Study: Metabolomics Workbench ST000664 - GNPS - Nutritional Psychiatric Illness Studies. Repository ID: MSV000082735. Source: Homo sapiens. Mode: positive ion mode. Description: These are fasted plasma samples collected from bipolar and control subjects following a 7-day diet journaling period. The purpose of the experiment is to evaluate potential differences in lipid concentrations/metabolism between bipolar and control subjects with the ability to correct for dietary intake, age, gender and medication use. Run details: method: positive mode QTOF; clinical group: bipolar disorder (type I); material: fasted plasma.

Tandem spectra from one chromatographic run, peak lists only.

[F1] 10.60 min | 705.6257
59.0638 13
135.1172 4
147.1159 5
161.1316 11
163.1468 3
175.1465 5
184.0734 4
184.0833 2
189.1583 3
193.2006 2
203.1733 11
205.1986 4
217.1944 7
229.1878 6
243.2100 7
245.2304 4
247.2446 7
257.2243 4
259.2438 9
273.2475 4
287.2642 4
287.2877 6
313.2923 5
369.3515 100

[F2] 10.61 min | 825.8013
523.4706 6
524.4749 10
551.5017 50
552.5057 100
579.5320 4
580.5349 9

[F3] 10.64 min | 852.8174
550.4896 3
551.5001 23
552.5054 63
553.5088 62
577.5176 27
578.5209 92
579.5237 100
607.5552 3
835.7651 3

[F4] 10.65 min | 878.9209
265.2525 4
266.2561 3
575.5015 4
576.5048 12
577.5153 58
578.5192 98
579.5217 100
580.5357 11
581.5388 11
603.5331 32
604.5356 79
605.5381 86
607.5507 3
861.7781 13
875.9812 5

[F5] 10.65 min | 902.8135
263.2368 2
265.2530 6
339.2893 5
575.5016 10
577.5171 14
601.5160 42
603.5302 100
604.5648 3
604.9332 2
605.1423 7
605.5445 40
629.5478 24
867.7759 3
885.7869 24
899.9144 5
902.8104 53

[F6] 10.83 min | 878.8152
239.2376 3
265.2530 4
267.2684 2
551.5020 8
577.5153 96
578.5226 3
579.5302 93
603.6061 2
605.5462 100
607.5597 2
861.7859 6
875.9891 5
878.8103 70

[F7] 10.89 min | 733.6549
59.0633 100
184.0718 26
367.3361 6
370.3515 3
656.4630 11
674.5871 11

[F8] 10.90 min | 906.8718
577.5168 24
578.5204 6
579.5251 6
603.5321 20
604.5366 63
605.5412 87
606.5515 87
607.5556 100
608.5663 9
609.5708 9
632.5658 7
633.5765 24
889.8068 7
903.9222 3

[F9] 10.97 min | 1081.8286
116.9712 6
184.0732 3
195.0352 77
369.3398 2
371.3580 3
430.3616 2
797.6819 3
897.7687 2
936.7943 3
1004.7218 2
1078.3656 2
1081.8287 100

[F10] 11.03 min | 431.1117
116.9687 16
134.9779 3
195.0366 71
237.0834 100
431.1117 10

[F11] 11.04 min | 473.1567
116.9685 13
134.9793 3
195.0362 79
237.0829 100
279.0937 9
473.1567 17

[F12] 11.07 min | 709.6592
59.0633 33
177.1128 2
195.0361 1
369.3568 5
410.3761 4
412.4068 1
594.5231 2
709.6605 100

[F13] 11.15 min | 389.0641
116.9685 28
134.9781 4
152.9890 2
195.0368 100
371.0551 20
389.0645 7

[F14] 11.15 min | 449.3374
59.0625 64
116.9683 6
195.0290 3
195.0415 6
196.0410 10
197.0490 4
253.0973 3
254.9959 3
360.9954 2
373.0676 2
449.3338 100

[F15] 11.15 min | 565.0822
195.0356 17
310.9965 3
329.0075 11
353.0386 2
371.0551 100
565.0818 8

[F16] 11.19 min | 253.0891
59.0634 41
88.9382 3
114.9544 3
116.9688 71
134.9792 5
152.9884 2
195.0367 100
253.0892 12

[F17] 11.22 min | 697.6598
59.0632 40
147.1212 2
149.1343 3
161.1359 2
175.1411 1
195.0374 2
201.1628 2
262.2690 1
285.2499 2
300.2676 1
313.3054 2
397.3794 37
398.3817 58
580.5250 5
582.5558 8
638.4478 2
679.6765 3
697.6586 100

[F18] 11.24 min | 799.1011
217.0181 55
393.0301 3
411.0452 100
587.0742 3
605.0742 30
799.1028 16

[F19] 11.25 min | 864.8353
563.5365 23
565.5526 93
577.5158 20
579.5311 5
591.5679 100
593.5857 5
605.5523 4
847.8060 17
864.8305 77

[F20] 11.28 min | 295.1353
116.9688 54
134.9790 6
152.9898 2
195.0365 92
237.0836 100
295.1389 4

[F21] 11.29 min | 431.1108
116.9683 15
134.9793 3
195.0359 68
237.0832 100
431.1118 10

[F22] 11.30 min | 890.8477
59.0629 2
369.3487 2
565.5435 2
575.5005 6
577.5136 2
577.5396 1
589.5515 13
591.5672 65
593.5862 36
603.5355 12
605.5494 3
617.5831 37
619.6029 7
645.6176 5
808.5805 4
873.8149 12
890.8412 100

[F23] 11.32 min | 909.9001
607.5641 55
608.5674 100

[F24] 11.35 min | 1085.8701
116.9689 4
195.0360 75
786.7604 3
786.7881 3
913.8215 4
990.6528 2
990.6855 2
1069.0170 11
1085.8575 100

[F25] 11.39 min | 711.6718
59.0629 40
369.3624 1
370.3483 1
711.6707 100

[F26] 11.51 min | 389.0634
116.9683 28
134.9791 4
152.9888 2
195.0362 100
371.0530 22
389.0655 8

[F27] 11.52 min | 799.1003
217.0177 56
393.0364 3
411.0454 100
587.0604 4
605.0732 24
799.1022 16

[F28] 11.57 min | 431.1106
116.9686 16
134.9784 3
195.0361 69
237.0831 100
431.1106 9

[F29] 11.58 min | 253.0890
59.0634 44
88.9377 3
114.9528 3
116.9684 70
134.9791 6
152.9892 2
195.0367 100
253.0897 12

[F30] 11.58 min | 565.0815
116.9671 3
195.0355 25
268.9509 3
310.9973 5
329.0072 13
353.0462 4
371.0541 100
565.0814 10

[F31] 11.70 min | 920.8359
201.1637 2
367.3374 3
369.3516 17
473.4396 3
535.4742 4
619.5908 2
621.5687 2
621.6140 2
623.5730 86
647.5757 24
647.6365 4
649.6003 3
776.6152 3
780.5468 2
835.5991 2
835.6649 7
860.5826 2
885.9071 2
903.7664 2
903.8231 5
920.8392 100

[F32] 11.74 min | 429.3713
59.0628 5
116.9686 4
137.0967 1
149.0961 1
163.1116 4
165.0909 23
175.1088 2
177.0901 3
191.1061 2
193.0176 2
193.0551 2
195.0361 20
205.1205 3
233.1510 2
235.0662 4
237.0817 1
268.2642 3
268.9453 1
303.2290 1
310.9936 2
329.0059 6
353.0420 2
371.0528 42
371.1613 2
383.3279 10
401.3426 2
411.3601 1
429.3705 100

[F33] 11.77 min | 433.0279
116.9681 5
185.8970 3
186.9953 2
195.0380 20
196.0410 5
197.0433 6
217.0216 13
237.0827 8
238.0864 6
239.0002 100
239.0903 18
262.9762 4
263.0547 6
314.9828 6
347.9528 7
372.9402 8
375.2033 3
433.0278 29

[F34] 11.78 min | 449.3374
59.0631 74
116.9757 2
195.0343 11
196.0359 4
197.0395 6
232.9831 2
238.9983 2
253.0886 2
254.9940 3
255.0982 7
255.1481 3
272.9742 2
303.0076 2
388.9977 2
389.0348 2
391.0862 3
449.3377 100

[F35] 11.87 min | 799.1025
217.0179 56
393.0348 3
411.0460 100
587.0620 4
605.0739 29
799.1010 17

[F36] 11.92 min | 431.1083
116.9683 16
134.9788 3
195.0359 69
237.0833 100
431.1101 9

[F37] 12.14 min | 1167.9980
429.3707 100
430.3784 3
445.3659 34
503.4177 5
1167.9932 79

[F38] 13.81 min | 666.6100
161.1307 2
369.3512 100
649.5484 2
666.6171 42

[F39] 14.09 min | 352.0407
59.0627 3
146.8714 15
148.8889 26
149.0291 3
184.9908 2
195.0368 4
232.9280 2
232.9825 100
250.9912 21
291.9718 3
292.0180 7
293.0030 69
310.0321 6
311.0142 15
352.0419 17

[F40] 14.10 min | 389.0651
116.9682 30
134.9789 4
195.0358 100
371.0529 21
389.0645 7

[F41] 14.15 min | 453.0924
217.0178 31
259.0650 100
453.0932 28

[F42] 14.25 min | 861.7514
59.0619 7
195.0383 1
721.4713 1
721.4828 3
801.4193 3
801.4547 2
861.7595 100

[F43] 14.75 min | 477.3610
59.0631 56
116.9691 2
133.0850 2
195.0353 18
217.0156 11
223.0244 8
237.0807 2
241.1093 4
263.0189 6
283.1281 3
283.1506 2
283.2263 7
314.9849 10
347.9894 2
356.9605 3
356.9957 4
365.1011 2
372.9268 2
372.9607 8
391.0060 3
416.9381 3
416.9743 14
416.9904 3
417.0042 5
417.0508 16
432.9754 2
460.2890 12
477.3671 100

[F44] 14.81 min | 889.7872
59.0629 6
745.4734 1
804.5408 8
804.5693 3
831.5593 1
889.7939 100

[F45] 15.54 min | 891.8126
59.0621 7
592.5368 1
743.4579 3
806.5636 3
809.5692 2
891.8072 100

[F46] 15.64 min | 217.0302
54.9883 5
97.9925 5
98.9763 100
116.9872 4
130.9099 5
155.0712 6
158.0129 90
173.0813 4
174.9708 4
176.0226 7

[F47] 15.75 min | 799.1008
217.0175 60
393.0348 3
411.0458 100
587.0572 7
605.0741 30
799.1010 18

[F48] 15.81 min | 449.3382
59.0630 98
116.9693 3
195.0362 11
196.0427 4
197.0399 4
232.9810 3
255.0938 2
255.1098 2
272.9778 3
388.9706 2
449.3361 100

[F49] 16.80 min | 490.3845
83.0876 3
100.1127 46
116.9683 16
195.0357 70
196.0399 38
217.0156 6
232.9784 5
237.0831 100
238.0862 98
253.0916 3
257.0373 2
295.1338 11
296.1414 30
395.2260 8
427.0035 6
432.1149 24
432.2582 6
473.2726 6
490.3857 78

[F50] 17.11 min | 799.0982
217.0177 64
393.0364 4
411.0464 100
587.0569 8
605.0714 33
781.0920 2
799.1039 21

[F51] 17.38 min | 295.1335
116.9685 55
134.9785 6
152.9891 2
195.0362 96
237.0833 100
295.1371 4
